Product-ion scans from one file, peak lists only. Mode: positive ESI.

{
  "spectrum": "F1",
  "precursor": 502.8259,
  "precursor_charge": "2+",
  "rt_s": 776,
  "peaks": [[386.837,1.000],[404.848,0.743],[284.889,0.537],[88.112,0.240],[164.930,0.238],[368.826,0.233],[266.878,0.190],[306.872,0.120]]
}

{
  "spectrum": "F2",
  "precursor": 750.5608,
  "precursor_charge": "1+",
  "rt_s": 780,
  "peaks": [[88.112,1.000]]
}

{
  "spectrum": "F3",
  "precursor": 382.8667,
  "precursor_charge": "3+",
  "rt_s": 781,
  "peaks": [[284.889,1.000],[164.930,0.656],[266.878,0.413],[262.907,0.166],[142.948,0.079],[244.896,0.067],[364.854,0.048],[346.844,0.045]]
}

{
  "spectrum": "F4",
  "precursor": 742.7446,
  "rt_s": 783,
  "peaks": [[528.777,1.000],[546.790,0.584],[510.764,0.447],[448.812,0.136],[408.819,0.115],[377.023,0.108],[478.972,0.095],[573.680,0.087],[244.148,0.081],[178.075,0.080],[251.050,0.073]]
}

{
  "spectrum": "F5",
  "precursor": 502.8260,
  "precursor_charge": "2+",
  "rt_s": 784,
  "peaks": [[386.838,1.000],[404.848,0.757],[284.889,0.527],[368.827,0.228],[88.112,0.216],[164.930,0.182],[266.879,0.152],[306.871,0.115]]
}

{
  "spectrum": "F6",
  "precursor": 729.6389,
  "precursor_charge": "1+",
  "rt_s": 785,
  "peaks": [[729.640,1.000],[700.595,0.057],[723.169,0.049],[160.936,0.046],[684.919,0.046],[542.209,0.044],[177.014,0.043],[67.983,0.040]]
}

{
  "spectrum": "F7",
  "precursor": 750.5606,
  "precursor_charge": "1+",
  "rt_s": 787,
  "peaks": [[88.112,1.000],[715.660,0.071]]
}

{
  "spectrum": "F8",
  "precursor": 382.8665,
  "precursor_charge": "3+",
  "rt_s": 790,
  "peaks": [[284.889,1.000],[164.930,0.633],[266.879,0.416],[262.907,0.167],[142.948,0.072],[364.855,0.046],[244.897,0.041],[346.845,0.031]]
}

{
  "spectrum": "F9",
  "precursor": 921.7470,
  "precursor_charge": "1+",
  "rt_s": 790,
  "peaks": [[482.545,1.000],[456.202,0.842],[447.362,0.819],[619.311,0.817],[65.907,0.683]]
}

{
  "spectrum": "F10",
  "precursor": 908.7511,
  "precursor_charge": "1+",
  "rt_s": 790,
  "peaks": [[197.081,1.000],[88.112,0.834],[313.054,0.749],[426.289,0.746],[692.825,0.706]]
}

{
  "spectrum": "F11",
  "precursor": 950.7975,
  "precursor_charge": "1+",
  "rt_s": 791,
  "peaks": [[88.112,1.000]]
}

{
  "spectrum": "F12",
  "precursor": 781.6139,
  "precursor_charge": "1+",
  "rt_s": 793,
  "peaks": [[197.081,1.000],[59.061,0.424],[506.037,0.118],[266.464,0.097],[90.438,0.089],[89.381,0.088],[63.333,0.084],[80.735,0.080],[57.703,0.080]]
}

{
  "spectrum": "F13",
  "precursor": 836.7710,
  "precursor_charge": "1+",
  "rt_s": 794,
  "peaks": [[88.112,1.000],[89.137,0.031]]
}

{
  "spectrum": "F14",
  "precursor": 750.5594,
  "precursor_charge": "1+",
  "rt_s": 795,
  "peaks": [[88.112,1.000]]
}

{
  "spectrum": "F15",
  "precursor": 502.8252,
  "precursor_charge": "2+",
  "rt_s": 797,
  "peaks": [[386.837,1.000],[404.849,0.796],[88.112,0.559],[284.889,0.467],[164.931,0.271],[266.879,0.181],[368.827,0.170],[306.870,0.136],[799.597,0.046],[714.612,0.042],[487.966,0.036],[376.515,0.035],[197.771,0.032],[222.388,0.030]]
}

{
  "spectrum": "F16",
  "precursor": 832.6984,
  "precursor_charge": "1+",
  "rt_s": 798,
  "peaks": [[166.086,1.000],[832.700,0.498],[206.118,0.412],[81.070,0.125],[532.877,0.077],[487.204,0.068]]
}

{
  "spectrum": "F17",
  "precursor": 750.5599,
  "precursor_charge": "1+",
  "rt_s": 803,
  "peaks": [[88.112,1.000]]
}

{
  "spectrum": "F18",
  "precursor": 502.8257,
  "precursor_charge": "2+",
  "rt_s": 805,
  "peaks": [[386.837,1.000],[404.848,0.805],[284.889,0.588],[88.112,0.287],[164.930,0.212],[368.826,0.204],[266.878,0.186],[306.871,0.098]]
}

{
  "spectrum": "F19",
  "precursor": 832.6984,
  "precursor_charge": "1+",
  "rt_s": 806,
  "peaks": [[166.087,1.000],[206.117,0.357],[832.700,0.329],[81.070,0.175],[95.086,0.048],[289.202,0.038],[147.116,0.033],[154.087,0.032],[155.922,0.031],[137.133,0.031],[220.134,0.031]]
}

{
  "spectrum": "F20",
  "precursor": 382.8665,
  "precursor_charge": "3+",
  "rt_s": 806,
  "peaks": [[284.889,1.000],[164.930,0.665],[266.878,0.436],[262.907,0.176],[142.948,0.094],[364.854,0.069],[244.896,0.052],[346.844,0.039]]
}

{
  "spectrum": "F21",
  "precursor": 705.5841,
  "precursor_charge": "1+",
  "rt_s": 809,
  "peaks": [[705.583,1.000],[426.204,0.012],[236.062,0.009],[77.926,0.009],[86.050,0.008]]
}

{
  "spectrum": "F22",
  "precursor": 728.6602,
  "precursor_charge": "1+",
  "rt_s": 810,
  "peaks": [[410.706,1.000],[694.716,0.947],[546.534,0.943],[636.682,0.942],[311.054,0.854],[87.910,0.792],[161.889,0.788],[52.925,0.667]]
}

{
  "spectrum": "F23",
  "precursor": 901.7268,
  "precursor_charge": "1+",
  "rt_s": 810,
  "peaks": [[901.721,1.000],[621.486,0.250],[599.503,0.079],[438.913,0.073],[779.177,0.068],[323.912,0.065],[109.956,0.063],[152.860,0.062],[358.074,0.058],[69.887,0.058],[87.067,0.055]]
}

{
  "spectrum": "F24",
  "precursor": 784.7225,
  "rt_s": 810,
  "peaks": [[102.128,1.000],[85.101,0.048],[658.016,0.040],[508.180,0.038],[261.745,0.032],[183.089,0.030],[303.882,0.030]]
}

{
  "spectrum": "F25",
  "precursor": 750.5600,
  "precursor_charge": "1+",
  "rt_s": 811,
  "peaks": [[88.112,1.000]]
}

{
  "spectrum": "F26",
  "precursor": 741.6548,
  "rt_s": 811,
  "peaks": [[59.061,1.000],[612.024,0.034],[331.226,0.034]]
}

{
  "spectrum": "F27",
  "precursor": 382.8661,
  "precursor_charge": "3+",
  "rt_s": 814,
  "peaks": [[284.889,1.000],[164.930,0.698],[266.878,0.478],[262.907,0.166],[142.949,0.077],[364.855,0.057],[244.897,0.046]]
}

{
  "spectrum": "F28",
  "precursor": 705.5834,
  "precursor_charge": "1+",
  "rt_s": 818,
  "peaks": [[705.585,1.000],[158.051,0.062],[155.188,0.059],[338.661,0.053],[443.422,0.052],[331.965,0.051],[230.803,0.050],[54.026,0.035]]
}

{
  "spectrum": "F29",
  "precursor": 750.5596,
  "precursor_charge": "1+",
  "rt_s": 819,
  "peaks": [[88.112,1.000]]
}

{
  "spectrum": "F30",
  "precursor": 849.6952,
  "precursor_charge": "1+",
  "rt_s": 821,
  "peaks": [[849.690,1.000],[544.280,0.159],[349.813,0.144],[662.275,0.140],[777.300,0.131],[221.750,0.129],[344.261,0.127],[100.945,0.126],[492.519,0.122],[60.081,0.113],[354.668,0.112],[144.114,0.105]]
}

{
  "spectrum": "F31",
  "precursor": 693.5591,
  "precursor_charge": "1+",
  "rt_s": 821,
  "peaks": [[693.560,1.000],[325.214,0.518],[645.996,0.105],[130.119,0.099],[282.131,0.076],[196.904,0.073]]
}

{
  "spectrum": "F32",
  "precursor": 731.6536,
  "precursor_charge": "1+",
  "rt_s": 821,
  "peaks": [[731.656,1.000],[59.050,0.069],[541.811,0.060],[339.959,0.056],[133.046,0.053],[176.890,0.052],[309.186,0.052],[94.908,0.048],[156.096,0.048],[59.047,0.041]]
}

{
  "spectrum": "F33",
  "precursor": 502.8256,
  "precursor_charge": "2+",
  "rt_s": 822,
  "peaks": [[386.837,1.000],[404.848,0.671],[284.889,0.557],[88.112,0.238],[368.827,0.230],[164.930,0.226],[266.879,0.150],[306.870,0.108],[262.907,0.034]]
}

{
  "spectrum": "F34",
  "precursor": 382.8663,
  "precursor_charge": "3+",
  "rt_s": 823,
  "peaks": [[284.889,1.000],[164.930,0.665],[266.878,0.390],[262.907,0.150],[142.948,0.086],[244.896,0.052],[364.855,0.043],[346.844,0.033]]
}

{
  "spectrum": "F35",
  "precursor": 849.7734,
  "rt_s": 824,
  "peaks": [[577.509,1.000],[578.513,0.577],[549.474,0.432],[523.466,0.295],[161.954,0.260],[127.871,0.248],[137.133,0.243]]
}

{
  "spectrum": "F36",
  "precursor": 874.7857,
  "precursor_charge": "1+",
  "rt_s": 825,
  "peaks": [[116.111,1.000],[268.701,0.979],[173.864,0.932],[107.903,0.827],[119.860,0.784],[120.096,0.735]]
}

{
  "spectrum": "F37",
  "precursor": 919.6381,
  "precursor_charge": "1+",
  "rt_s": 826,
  "peaks": [[142.948,1.000],[88.112,0.363],[427.917,0.122],[799.674,0.116],[427.129,0.087],[96.870,0.086],[109.073,0.081]]
}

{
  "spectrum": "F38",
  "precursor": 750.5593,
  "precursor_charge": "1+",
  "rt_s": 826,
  "peaks": [[88.112,1.000]]
}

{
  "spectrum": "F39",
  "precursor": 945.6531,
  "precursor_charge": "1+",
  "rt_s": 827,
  "peaks": [[142.948,1.000],[825.686,0.328],[621.654,0.077],[498.504,0.075],[82.910,0.067]]
}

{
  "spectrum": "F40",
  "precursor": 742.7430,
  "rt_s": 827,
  "peaks": [[528.776,1.000],[546.791,0.917],[510.769,0.649],[314.258,0.146],[270.140,0.144],[59.049,0.138],[396.964,0.133],[157.817,0.132],[87.908,0.115]]
}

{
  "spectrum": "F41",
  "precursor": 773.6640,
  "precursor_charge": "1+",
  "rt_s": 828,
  "peaks": [[773.667,1.000],[59.061,0.095],[659.758,0.078],[386.381,0.078],[175.992,0.069],[233.861,0.068],[175.874,0.067],[184.906,0.067],[105.070,0.065]]
}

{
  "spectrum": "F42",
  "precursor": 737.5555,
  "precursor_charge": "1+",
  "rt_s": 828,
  "peaks": [[737.556,1.000],[478.135,0.065],[71.921,0.062],[276.147,0.061],[321.154,0.056],[91.027,0.047]]
}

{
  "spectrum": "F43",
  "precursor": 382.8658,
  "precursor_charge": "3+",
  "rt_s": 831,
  "peaks": [[284.889,1.000],[164.930,0.625],[266.878,0.392],[262.907,0.161],[142.948,0.084],[364.854,0.058],[244.897,0.051],[346.846,0.032]]
}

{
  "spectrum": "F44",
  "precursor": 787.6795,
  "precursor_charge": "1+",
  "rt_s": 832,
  "peaks": [[787.678,1.000],[148.969,0.054],[187.939,0.054],[133.942,0.052],[87.904,0.048],[215.221,0.045]]
}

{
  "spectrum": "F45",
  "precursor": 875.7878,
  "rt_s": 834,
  "peaks": [[725.959,1.000],[409.164,0.901],[305.319,0.854],[135.852,0.826],[90.074,0.742]]
}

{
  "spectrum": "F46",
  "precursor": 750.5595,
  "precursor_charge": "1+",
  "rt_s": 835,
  "peaks": [[88.112,1.000]]
}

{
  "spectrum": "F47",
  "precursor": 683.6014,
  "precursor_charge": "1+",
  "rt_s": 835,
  "peaks": [[143.016,1.000],[89.006,0.132],[55.018,0.109],[115.022,0.076],[642.656,0.074],[277.929,0.073],[551.106,0.067],[76.013,0.058],[61.017,0.053]]
}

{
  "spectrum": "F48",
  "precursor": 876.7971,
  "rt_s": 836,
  "peaks": [[74.097,1.000],[763.657,0.706],[298.931,0.633],[141.075,0.576],[607.341,0.562],[82.919,0.490]]
}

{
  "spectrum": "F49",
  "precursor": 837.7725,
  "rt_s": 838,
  "peaks": [[693.659,1.000],[457.738,0.851],[564.500,0.802],[59.050,0.781],[429.847,0.747],[257.080,0.738],[276.823,0.705],[308.764,0.686],[117.850,0.664]]
}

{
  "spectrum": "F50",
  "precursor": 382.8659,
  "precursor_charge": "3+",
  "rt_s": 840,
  "peaks": [[284.889,1.000],[164.930,0.678],[266.878,0.473],[262.907,0.193],[142.948,0.094],[244.896,0.061],[364.856,0.051],[346.846,0.045]]
}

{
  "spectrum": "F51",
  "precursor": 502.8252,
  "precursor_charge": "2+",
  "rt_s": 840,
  "peaks": [[386.837,1.000],[404.848,0.834],[284.889,0.577],[164.930,0.241],[368.826,0.222],[88.112,0.183],[266.878,0.150],[306.870,0.144],[91.367,0.093]]
}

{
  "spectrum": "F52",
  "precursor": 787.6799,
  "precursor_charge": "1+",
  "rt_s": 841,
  "peaks": [[787.680,1.000],[184.073,0.230],[249.110,0.135],[540.765,0.134],[373.923,0.128],[70.903,0.092]]
}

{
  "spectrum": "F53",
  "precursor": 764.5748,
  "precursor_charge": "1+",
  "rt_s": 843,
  "peaks": [[102.128,1.000],[299.099,0.072],[71.916,0.058],[64.912,0.057],[128.844,0.056]]
}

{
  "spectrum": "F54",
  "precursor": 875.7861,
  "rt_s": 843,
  "peaks": [[605.021,1.000],[270.998,0.934],[168.896,0.869],[104.919,0.859],[165.854,0.834]]
}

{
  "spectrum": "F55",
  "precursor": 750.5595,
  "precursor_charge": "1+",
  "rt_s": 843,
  "peaks": [[88.112,1.000]]
}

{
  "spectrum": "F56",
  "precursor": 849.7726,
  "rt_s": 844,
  "peaks": [[550.493,1.000],[549.484,0.439],[578.514,0.380],[59.061,0.262],[686.553,0.248],[213.052,0.226],[270.020,0.220],[302.177,0.205],[59.901,0.170],[59.904,0.161]]
}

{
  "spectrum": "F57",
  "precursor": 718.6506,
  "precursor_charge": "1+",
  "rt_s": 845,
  "peaks": [[142.169,1.000],[394.316,0.950],[320.685,0.841],[65.966,0.838]]
}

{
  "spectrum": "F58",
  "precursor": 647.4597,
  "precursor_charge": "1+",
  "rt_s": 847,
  "peaks": [[647.460,1.000],[441.295,0.058],[591.396,0.035],[541.987,0.033],[155.021,0.027]]
}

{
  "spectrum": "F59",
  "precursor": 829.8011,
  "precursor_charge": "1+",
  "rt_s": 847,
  "peaks": [[570.547,1.000],[523.472,0.340],[225.222,0.050]]
}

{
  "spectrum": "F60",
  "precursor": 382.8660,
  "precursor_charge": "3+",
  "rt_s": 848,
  "peaks": [[284.889,1.000],[164.930,0.607],[266.879,0.396],[262.907,0.165],[142.948,0.083],[244.897,0.063],[364.855,0.053],[346.848,0.038]]
}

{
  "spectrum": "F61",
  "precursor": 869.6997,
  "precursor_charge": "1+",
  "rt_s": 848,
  "peaks": [[869.710,1.000],[91.367,0.740],[156.648,0.202],[385.182,0.198],[448.646,0.186],[94.287,0.182],[168.103,0.179],[87.639,0.173],[100.665,0.164],[94.220,0.160]]
}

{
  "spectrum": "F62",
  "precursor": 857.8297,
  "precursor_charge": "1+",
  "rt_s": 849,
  "peaks": [[575.510,1.000],[93.070,0.717],[249.094,0.694],[109.983,0.671],[77.008,0.546],[60.088,0.539],[66.967,0.510]]
}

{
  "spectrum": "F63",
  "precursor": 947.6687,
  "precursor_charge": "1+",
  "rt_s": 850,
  "peaks": [[142.948,1.000],[827.709,0.298],[88.112,0.171],[124.938,0.038]]
}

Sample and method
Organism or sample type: Homo sapiens
Instrument: Thermo Q Exactive Orbitrap
Study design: Lipidomics of prostate cancer 22Rv1 cells comparing control with two CRISPR knockouts of THEM6, a gene linked to treatment resistance and lipid homeostasis. Each cell line was extracted in three biological replicates with three technical injections each.
Material: prostate cancer cells
Strain: 22Rv1
Extract: butanol-methanol 1:1
Genotype: wild type control
Run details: condition: 22rv1_CTL
Project: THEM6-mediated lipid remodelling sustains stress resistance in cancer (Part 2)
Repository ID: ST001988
